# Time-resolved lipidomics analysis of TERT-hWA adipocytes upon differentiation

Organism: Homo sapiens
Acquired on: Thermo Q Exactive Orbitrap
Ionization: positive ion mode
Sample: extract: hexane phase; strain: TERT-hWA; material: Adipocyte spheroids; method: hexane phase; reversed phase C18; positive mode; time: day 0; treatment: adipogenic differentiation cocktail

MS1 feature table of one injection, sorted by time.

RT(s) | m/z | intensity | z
49 | 380.1970 | 7.3e4 | -
49 | 340.9321 | 6.7e4 | -
49 | 558.8578 | 6.2e4 | -
49 | 408.9200 | 5.9e4 | -
51 | 260.1860 | 2.0e5 | -
51 | 370.2437 | 2.0e5 | -
51 | 296.2070 | 1.9e5 | -
51 | 269.1367 | 1.8e5 | -
51 | 460.3119 | 1.8e5 | -
51 | 306.2280 | 1.8e5 | -
51 | 288.2172 | 1.1e5 | -
51 | 257.1363 | 1.0e5 | -
51 | 260.1496 | 8.6e4 | -
51 | 258.2066 | 8.0e4 | -
51 | 320.2436 | 7.7e4 | -
51 | 276.1808 | 6.1e4 | -
51 | 268.1395 | 4.6e4 | -
54 | 288.9222 | 1.9e5 | -
54 | 278.1601 | 1.9e5 | -
54 | 302.1593 | 1.6e5 | -
54 | 310.2229 | 1.4e5 | -
54 | 293.1962 | 1.3e5 | -
54 | 294.1550 | 1.1e5 | -
54 | 295.2276 | 9.1e4 | -
54 | 272.2223 | 9.0e4 | -
54 | 288.1808 | 7.1e4 | -
54 | 293.1727 | 6.8e4 | -
54 | 366.2642 | 6.5e4 | -
54 | 306.1913 | 5.7e4 | -
57 | 400.3062 | 1.9e5 | -
57 | 330.1913 | 1.7e5 | -
57 | 266.1965 | 8.2e4 | -
57 | 337.1986 | 6.9e4 | -
57 | 337.2345 | 5.2e4 | -
57 | 286.1647 | 4.1e4 | -
57 | 360.2008 | 3.2e4 | -
57 | 348.2021 | 3.2e4 | -
57 | 360.2747 | 3.1e4 | -
59 | 376.0602 | 1.7e5 | -
59 | 299.1830 | 1.7e5 | -
59 | 298.2378 | 1.2e5 | -
59 | 304.1761 | 1.2e5 | -
59 | 332.2433 | 1.0e5 | -
59 | 352.2849 | 8.9e4 | -
59 | 302.1965 | 8.7e4 | -
59 | 304.2121 | 7.1e4 | -
59 | 294.2279 | 6.8e4 | -
59 | 277.1777 | 6.6e4 | -
59 | 284.2222 | 6.6e4 | -
59 | 270.2066 | 6.2e4 | -
59 | 352.2486 | 3.8e4 | -
59 | 321.2043 | 2.9e4 | -
62 | 294.2641 | 1.8e5 | -
62 | 271.1884 | 1.8e5 | -
62 | 358.2212 | 1.7e5 | -
62 | 286.2015 | 1.4e5 | -
62 | 272.1857 | 1.3e5 | -
62 | 256.1907 | 1.1e5 | -
62 | 272.2586 | 1.1e5 | -
62 | 360.0876 | 1.1e5 | -
62 | 332.2796 | 1.0e5 | -
62 | 386.2541 | 9.3e4 | -
62 | 346.2226 | 8.8e4 | -
62 | 295.1533 | 7.5e4 | -
62 | 311.1854 | 7.5e4 | -
62 | 302.2328 | 7.2e4 | -
62 | 253.1431 | 6.9e4 | -
62 | 674.5062 | 6.0e4 | -
62 | 330.2640 | 5.6e4 | -
62 | 376.2333 | 5.3e4 | -
62 | 288.2535 | 5.2e4 | -
62 | 250.2095 | 4.6e4 | -
62 | 350.2175 | 4.3e4 | -
62 | 346.2590 | 4.1e4 | -
62 | 360.2381 | 4.0e4 | -
62 | 277.1427 | 3.9e4 | -
62 | 316.2850 | 3.7e4 | -
62 | 268.1546 | 3.6e4 | -
62 | 254.2116 | 3.4e4 | -
62 | 335.2207 | 3.2e4 | -
65 | 314.7796 | 1.1e5 | -
65 | 297.1690 | 6.8e4 | -
65 | 458.7084 | 6.1e4 | -
65 | 266.1390 | 4.5e4 | -
65 | 344.1049 | 3.8e4 | -
65 | 370.7414 | 3.1e4 | -
65 | 356.3526 | 3.1e4 | -
65 | 747.7552 | 2.9e4 | -
65 | 319.2841 | 2.8e4 | -
65 | 556.5701 | 2.8e4 | -
67 | 280.8380 | 1.8e5 | 3
67 | 282.8350 | 1.2e5 | -
67 | 324.7350 | 7.9e4 | -
67 | 382.6938 | 6.9e4 | -
67 | 514.6701 | 6.6e4 | -
67 | 454.7142 | 6.5e4 | -
67 | 326.7321 | 5.3e4 | -
67 | 322.7381 | 5.2e4 | -
67 | 384.6910 | 5.1e4 | -
67 | 400.7491 | 5.0e4 | -
